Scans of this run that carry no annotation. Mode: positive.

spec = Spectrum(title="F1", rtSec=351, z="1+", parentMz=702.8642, peakList=[(90.9772, 39), (158.9643, 49), (189.8465, 3), (226.9516, 100), (362.9282, 15), (504.2299, 4), (550.8618, 3)])

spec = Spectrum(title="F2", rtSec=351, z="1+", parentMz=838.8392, peakList=[(70.0739, 4), (90.9772, 32), (101.0955, 4), (158.9643, 47), (191.1831, 5), (226.9511, 100), (283.9822, 5), (294.9378, 7), (362.9264, 21), (430.9131, 7), (494.4852, 6)])

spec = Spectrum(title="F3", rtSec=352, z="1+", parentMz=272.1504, peakList=[(66.0345, 3), (124.0872, 21), (148.0870, 28), (149.0702, 5), (149.0898, 3), (189.1133, 11), (190.0967, 6), (213.1131, 5), (230.1403, 70), (231.1234, 20), (231.1424, 4), (254.1396, 3), (254.2479, 10), (272.1493, 100)])

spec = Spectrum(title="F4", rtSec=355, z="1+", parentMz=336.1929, peakList=[(64.9780, 12), (66.9379, 8), (80.9488, 17), (82.9455, 7), (105.9968, 6), (213.1137, 12), (245.8318, 6), (254.7694, 7), (336.1927, 100)])

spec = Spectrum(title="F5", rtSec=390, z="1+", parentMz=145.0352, peakList=[(84.9603, 14), (97.0081, 8), (102.9707, 3), (121.9664, 10), (122.0195, 100), (145.0351, 4)])

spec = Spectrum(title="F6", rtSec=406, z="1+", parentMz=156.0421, peakList=[(72.9378, 71), (73.9381, 6), (74.0971, 20), (74.9381, 6), (90.9482, 30), (108.9586, 8), (113.9640, 97), (114.9653, 8), (115.9645, 12), (130.0628, 11), (131.9744, 64), (132.9758, 7), (133.9742, 8), (156.0421, 100)])

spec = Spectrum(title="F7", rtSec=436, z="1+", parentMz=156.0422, peakList=[(53.9398, 2), (64.0328, 3), (72.9378, 27), (73.9382, 3), (74.0971, 15), (90.9483, 12), (113.9641, 44), (114.9648, 3), (115.9643, 4), (119.0216, 2), (130.0630, 11), (131.9745, 24), (132.9760, 3), (156.0421, 100)])

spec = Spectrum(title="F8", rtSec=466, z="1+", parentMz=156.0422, peakList=[(72.9379, 24), (73.9384, 4), (74.0972, 18), (90.9482, 9), (104.0620, 2), (108.9588, 4), (113.9641, 37), (114.9669, 2), (115.9646, 3), (126.9570, 3), (130.0630, 12), (131.9745, 22), (132.9758, 2), (156.0424, 100)])

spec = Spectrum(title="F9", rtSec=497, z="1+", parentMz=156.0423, peakList=[(60.0746, 2), (72.9380, 26), (73.9383, 2), (74.0972, 15), (77.0249, 3), (90.9484, 10), (108.9587, 4), (113.9641, 36), (114.9670, 3), (115.9643, 7), (130.0637, 13), (131.9745, 21), (156.0423, 100)])

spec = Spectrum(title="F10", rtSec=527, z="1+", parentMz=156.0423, peakList=[(72.9379, 22), (74.0973, 16), (90.9482, 14), (113.9641, 31), (114.9655, 2), (115.9647, 3), (123.9209, 2), (127.0173, 2), (130.0631, 10), (131.9744, 21), (136.9371, 3), (156.0423, 100)])

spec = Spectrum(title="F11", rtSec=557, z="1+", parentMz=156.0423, peakList=[(61.0544, 3), (72.9341, 3), (72.9377, 24), (73.9385, 3), (74.0971, 23), (90.9483, 9), (113.9640, 39), (115.9644, 5), (130.0627, 15), (131.9744, 25), (156.0422, 100)])

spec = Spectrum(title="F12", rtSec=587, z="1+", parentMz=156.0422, peakList=[(72.9379, 39), (74.0971, 19), (74.9383, 3), (90.9483, 16), (108.9586, 4), (113.9642, 48), (114.9649, 5), (115.9652, 3), (123.9979, 3), (130.0632, 17), (131.9746, 30), (132.9751, 3), (133.9745, 4), (156.0423, 100)])

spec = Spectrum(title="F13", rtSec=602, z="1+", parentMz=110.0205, peakList=[(55.0551, 2), (67.0550, 4), (68.9436, 5), (72.9378, 4), (77.9994, 4), (79.0552, 4), (81.0705, 6), (87.0047, 100), (88.0048, 4), (96.0098, 19), (97.0100, 7), (100.0255, 2), (105.0041, 3)])

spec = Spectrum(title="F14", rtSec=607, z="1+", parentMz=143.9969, peakList=[(56.9656, 4), (79.0178, 10), (79.0223, 3), (84.9603, 54), (88.0237, 16), (95.0163, 4), (97.0079, 10), (102.9705, 13), (120.0238, 11), (120.9655, 4), (120.9811, 9), (121.9663, 16), (122.0194, 100), (134.0127, 3)])

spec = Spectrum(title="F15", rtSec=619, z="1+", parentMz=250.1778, peakList=[(53.9336, 5), (57.0816, 6), (95.0863, 7), (96.0655, 7), (97.1264, 7), (140.0202, 7), (160.0511, 7), (227.0210, 15), (227.0408, 28), (229.0015, 15), (250.1775, 100)])

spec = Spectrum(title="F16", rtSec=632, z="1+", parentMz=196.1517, peakList=[(72.9379, 24), (79.0217, 3), (81.0705, 5), (90.9483, 6), (91.0580, 28), (105.0735, 5), (107.0526, 7), (113.9641, 100), (131.9745, 74), (139.1119, 4), (149.9852, 4), (154.9902, 8), (173.0010, 4), (173.1357, 12)])

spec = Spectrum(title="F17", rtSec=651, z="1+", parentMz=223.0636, peakList=[(55.5548, 24), (55.6625, 27), (87.4655, 38), (96.6708, 35), (109.5103, 32), (138.9164, 34), (164.4654, 35), (170.4144, 31), (223.0638, 100)])

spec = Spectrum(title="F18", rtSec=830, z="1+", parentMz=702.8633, peakList=[(90.9772, 51), (144.0799, 3), (158.9642, 64), (226.9513, 100), (294.9381, 4), (362.9288, 17), (419.4378, 4)])

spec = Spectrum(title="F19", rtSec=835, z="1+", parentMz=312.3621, peakList=[(60.0818, 6), (80.9485, 17), (85.9077, 7), (104.9559, 6), (124.0878, 7), (148.0875, 8), (171.9330, 7), (230.1405, 13), (254.1404, 11), (254.9123, 6), (259.0944, 7), (271.1667, 7), (286.9383, 7), (312.3619, 100)])

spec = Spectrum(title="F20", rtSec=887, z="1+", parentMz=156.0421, peakList=[(72.9379, 53), (73.9383, 4), (74.0972, 17), (74.9383, 4), (90.9482, 24), (108.9586, 5), (113.9640, 83), (114.9660, 6), (115.9643, 14), (130.0628, 9), (131.9744, 50), (132.9764, 5), (133.9743, 7), (156.0422, 100)])

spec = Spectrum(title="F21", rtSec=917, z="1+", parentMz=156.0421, peakList=[(72.9378, 31), (73.9383, 4), (74.0972, 17), (74.9383, 3), (90.9482, 15), (96.9687, 4), (108.9588, 3), (112.0520, 3), (113.9639, 46), (114.9662, 3), (115.9644, 5), (130.0630, 9), (131.9744, 29), (156.0422, 100)])

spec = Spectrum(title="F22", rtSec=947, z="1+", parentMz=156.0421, peakList=[(72.9378, 32), (74.0972, 16), (82.9017, 2), (87.9806, 3), (90.9483, 14), (108.9589, 3), (113.9640, 42), (114.9660, 5), (115.9643, 6), (130.0626, 11), (131.9743, 28), (132.9767, 3), (133.9733, 3), (156.0421, 100)])

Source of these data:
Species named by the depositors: Rattus norvegicus
MS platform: Q Exactive
Method: wash method
Data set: ONR Primary - Stool and Plasma
